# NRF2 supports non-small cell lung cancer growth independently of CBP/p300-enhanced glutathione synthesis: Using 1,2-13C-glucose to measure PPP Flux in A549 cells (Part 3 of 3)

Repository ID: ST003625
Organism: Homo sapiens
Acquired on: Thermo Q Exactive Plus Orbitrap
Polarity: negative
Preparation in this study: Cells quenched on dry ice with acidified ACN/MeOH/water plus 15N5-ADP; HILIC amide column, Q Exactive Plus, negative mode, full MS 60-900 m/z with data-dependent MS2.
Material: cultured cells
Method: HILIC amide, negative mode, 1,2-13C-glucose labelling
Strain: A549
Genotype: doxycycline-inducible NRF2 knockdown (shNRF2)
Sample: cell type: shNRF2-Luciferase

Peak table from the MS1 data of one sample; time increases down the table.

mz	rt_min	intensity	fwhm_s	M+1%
60.016	1.66	1.2e7	2	-
61.987	1.67	5.9e6	1	-
60.016	1.68	1.2e7	2	-
87.008	1.68	6.6e6	3	-
89.014	1.70	5.8e6	3	-
90.018	1.70	5.3e7	2	-
60.016	1.71	1.3e7	3	-
200.129	1.74	8.1e6	6	11
60.016	1.74	1.1e7	1	-
89.014	1.76	5.9e6	4	-
94.980	1.77	1.5e7	3	1
60.016	1.78	1.1e7	1	-
87.008	1.78	7.4e6	6	-
116.927	1.80	1.7e7	11	-
94.980	1.80	1.5e7	2	-
89.014	1.80	6.9e6	3	-
61.987	1.80	6.2e6	8	-
90.018	1.82	6.8e7	1	-
87.008	1.82	8.2e6	2	-
87.008	1.84	8.6e6	1	-
90.018	1.85	7.1e7	3	0
60.016	1.85	1.2e7	3	-
194.905	1.85	7.1e6	5	-
89.014	1.85	7.5e6	4	7
89.014	1.87	7.2e6	1	-
87.008	1.90	9.0e6	3	6
90.018	1.90	7.1e7	5	-
60.016	1.92	1.3e7	3	-
89.014	1.92	7.7e6	2	-
160.935	1.92	7.3e6	13	-
168.989	1.92	6.4e6	79	-
60.016	1.94	1.3e7	2	-
453.228	1.95	2.3e7	10	-
420.235	1.95	6.1e6	9	19
90.018	1.96	6.7e7	2	-
60.016	1.96	1.2e7	1	-
90.018	1.98	6.1e7	3	-
60.016	2.00	1.1e7	1	-
89.014	2.00	5.9e6	5	7
60.016	2.01	1.3e7	2	-
90.018	2.02	5.3e7	1	-
60.016	2.05	1.2e7	1	-
60.016	2.06	1.3e7	5	1
357.240	2.07	6.5e7	12	19
393.217	2.07	1.6e7	3	19
92.927	2.07	6.0e6	1	-
258.055	2.08	5.3e6	3	15
528.366	2.09	1.1e7	4	32
92.927	2.09	9.9e6	1	-
94.980	2.10	2.2e7	18	1
92.927	2.12	1.0e7	2	-
94.924	2.12	7.4e6	4	-
136.891	2.13	5.8e6	4	-
186.113	2.13	5.8e8	4	10
60.016	2.13	9.9e6	1	-
125.096	2.13	7.5e6	4	9
224.087	2.14	1.5e7	5	-
222.090	2.15	4.5e7	5	10
92.927	2.15	1.2e7	5	-
60.016	2.16	9.2e6	2	-
136.891	2.19	6.0e6	5	-
60.016	2.22	8.0e6	1	-
136.891	2.26	6.1e6	3	-
92.927	2.27	1.1e7	2	-
92.927	2.28	1.1e7	1	-
94.924	2.28	8.4e6	9	-
132.867	2.28	5.2e6	68	-
94.980	2.29	2.0e7	2	1
343.224	2.32	3.6e7	3	19
379.201	2.32	8.2e6	3	21
172.097	2.32	1.7e7	3	8
92.927	2.33	1.3e7	4	-
248.973	2.34	7.0e7	174	2
60.016	2.34	8.6e6	11	-
94.924	2.37	9.4e6	10	-
60.016	2.41	6.9e6	1	-
92.927	2.41	1.2e7	2	-
92.927	2.44	1.3e7	2	-
198.954	2.44	7.0e6	44	-
60.016	2.45	6.5e6	1	-
60.016	2.47	6.1e6	1	-
60.016	2.47	5.8e6	1	-
60.016	2.49	5.7e6	2	-
92.927	2.50	1.2e7	4	-
60.016	2.52	5.4e6	1	-
172.097	2.54	1.1e7	6	10
60.016	2.54	5.9e6	5	-
157.036	2.59	2.4e7	7	-
225.024	2.61	8.3e6	8	-
151.025	2.66	1.5e7	6	5
94.924	2.70	8.7e6	15	-
94.924	2.72	9.2e6	1	-
92.927	2.72	1.3e7	2	-
94.924	2.79	1.0e7	4	-
92.927	2.79	1.5e7	2	-
94.924	2.81	1.1e7	2	-
92.927	2.83	1.6e7	2	-
92.927	2.85	1.6e7	1	-
94.924	2.85	1.1e7	2	-
92.927	2.87	1.8e7	2	-
94.924	2.87	1.2e7	2	-
94.924	2.90	1.3e7	1	-
92.927	2.93	2.2e7	4	-
92.927	2.94	2.2e7	1	-
92.927	2.96	2.3e7	2	-
94.924	2.96	1.7e7	6	-
92.927	3.00	2.8e7	1	-
92.927	3.01	2.8e7	1	-
94.924	3.02	2.1e7	2	-
92.927	3.05	3.1e7	2	-
96.968	3.08	8.2e6	1	-
134.894	3.09	2.1e7	67	-
136.891	3.09	6.9e6	25	-
94.924	3.13	2.7e7	1	-
92.927	3.14	3.9e7	2	-
94.924	3.15	2.8e7	3	-
92.927	3.17	4.2e7	2	-
216.124	3.21	8.9e6	4	-
92.927	3.21	4.2e7	2	-
152.001	3.22	2.2e7	2	3
195.033	3.23	1.6e8	2	-
196.036	3.23	4.1e7	2	-
197.039	3.23	1.5e7	2	-
198.043	3.23	1.3e7	2	-
199.046	3.23	8.9e6	2	-
261.055	3.23	8.0e6	2	13
197.029	3.23	6.7e6	3	-
137.986	3.23	5.6e6	2	-
92.927	3.23	5.8e7	2	-
94.924	3.23	4.1e7	6	-
96.921	3.23	7.1e6	3	-
134.894	3.24	3.0e7	6	-
136.891	3.24	9.0e6	2	-
208.934	3.24	2.7e7	1	-
210.931	3.24	1.1e7	1	-
134.046	3.24	5.5e6	1	-
60.016	3.24	7.9e6	2	-
141.016	3.25	1.5e7	3	4
60.016	3.26	8.0e6	4	-
116.927	3.26	6.0e6	1	-
127.000	3.26	9.9e6	5	4
168.989	3.26	6.8e6	12	4
91.030	3.29	4.2e7	1	2
89.023	3.30	7.3e7	2	-
134.046	3.31	5.7e6	1	-
89.023	3.35	1.1e8	3	6
91.030	3.35	7.4e7	2	-
218.103	3.36	1.4e7	3	10
91.030	3.41	1.2e8	2	-
164.071	3.41	5.4e7	4	10
203.082	3.41	1.1e7	3	11
205.051	3.41	8.3e6	13	-
89.023	3.42	1.8e8	2	-
130.086	3.44	1.1e8	3	0
131.090	3.44	7.5e6	4	2
91.030	3.44	1.3e8	1	2
203.044	3.44	2.8e7	13	-
201.037	3.44	2.4e7	13	11
198.074	3.44	5.9e6	3	8
91.030	3.45	1.4e8	2	0
89.023	3.46	2.2e8	2	-
89.023	3.47	2.2e8	3	0
91.030	3.47	1.5e8	4	-
222.098	3.48	1.6e7	6	11
90.026	3.48	1.2e7	13	-
312.130	3.49	2.1e7	5	17
314.137	3.49	1.8e7	5	-
89.023	3.51	2.2e8	4	-
157.011	3.53	7.8e6	11	8
91.030	3.55	1.4e8	4	-
271.095	3.56	2.4e7	9	10
269.088	3.56	9.6e6	6	12
273.101	3.57	1.1e7	6	7
181.062	3.57	1.1e7	5	5
179.055	3.57	5.4e6	6	8
112.984	3.58	2.0e7	20	-
130.086	3.60	4.8e7	5	7
214.048	3.60	7.2e6	3	8
128.958	3.62	1.5e8	3	2
142.974	3.62	2.3e7	3	3
296.882	3.62	2.2e7	3	5
380.844	3.62	1.2e7	3	5
310.898	3.62	8.8e6	2	5
212.920	3.62	7.7e6	3	3
394.859	3.62	7.3e6	2	7
464.805	3.62	5.8e6	3	7
91.030	3.65	1.9e7	2	-
89.023	3.66	3.1e7	2	-
91.030	3.67	1.8e7	4	-
130.050	3.67	7.1e6	2	7
89.023	3.67	3.0e7	1	-
89.023	3.69	2.8e7	6	-
181.062	3.69	8.4e6	7	5
130.086	3.70	1.6e7	8	6
222.098	3.71	1.4e7	2	11
112.984	3.71	8.7e6	6	-
142.974	3.71	2.1e7	3	-
146.045	3.74	4.9e7	2	7
330.114	3.74	6.0e6	3	11
60.016	3.77	6.1e6	2	-
